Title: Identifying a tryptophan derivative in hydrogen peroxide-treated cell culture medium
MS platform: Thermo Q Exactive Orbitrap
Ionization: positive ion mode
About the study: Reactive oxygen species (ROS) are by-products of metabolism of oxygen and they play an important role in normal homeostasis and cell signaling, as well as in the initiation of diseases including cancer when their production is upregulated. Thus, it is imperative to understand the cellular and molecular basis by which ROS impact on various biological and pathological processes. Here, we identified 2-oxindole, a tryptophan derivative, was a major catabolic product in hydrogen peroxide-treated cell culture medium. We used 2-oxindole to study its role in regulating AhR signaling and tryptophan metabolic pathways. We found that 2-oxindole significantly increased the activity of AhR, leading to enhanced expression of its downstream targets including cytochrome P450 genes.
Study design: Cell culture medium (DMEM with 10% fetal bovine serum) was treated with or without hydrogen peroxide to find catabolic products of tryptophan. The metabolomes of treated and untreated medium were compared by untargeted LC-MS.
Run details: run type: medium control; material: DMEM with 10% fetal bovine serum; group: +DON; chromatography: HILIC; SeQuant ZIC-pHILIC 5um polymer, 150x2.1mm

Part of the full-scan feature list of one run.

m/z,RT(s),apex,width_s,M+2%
235.0796,216,8.9e4,35,-
190.0528,216,7.9e4,35,-
228.2316,216,5.5e4,27,-
117.0912,216,5.1e4,14,-
195.8736,216,5.1e4,21,-
190.0859,216,4.1e4,14,-
91.0547,216,3.8e4,32,-
117.0795,216,3.7e4,11,-
190.0495,218,1.8e5,24,-
246.2419,218,1.5e5,28,-
303.9242,218,1.1e5,25,-
211.9799,218,8.9e4,20,-
115.0868,218,7.6e4,19,-
146.0598,218,6.0e4,8,-
305.9225,218,5.9e4,19,-
235.1072,218,5.1e4,11,-
168.1018,218,5.0e4,23,-
628.3251,218,4.5e4,22,-
133.0583,218,4.3e4,9,-
211.1801,218,3.7e4,28,-
195.2699,219,4.9e5,9,-
225.9474,219,2.7e5,22,-
178.1072,219,1.6e5,21,-
224.1487,219,1.4e5,28,-
152.1278,219,1.4e5,15,-
239.2158,219,1.1e5,5,-
175.1154,219,9.6e4,25,-
225.0143,219,9.2e4,13,-
136.0756,219,8.7e4,27,-
212.3162,219,7.3e4,20,-
163.0614,219,6.7e4,44,-
202.1792,219,5.6e4,15,-
194.0366,219,4.6e4,10,-
139.0751,219,4.5e4,12,-
215.0697,220,5.0e5,14,-
259.1512,220,4.6e5,17,-
302.9163,220,4.2e5,47,-
236.0910,220,4.1e5,48,-
86.0606,220,3.8e5,25,-
267.1442,220,3.7e5,31,-
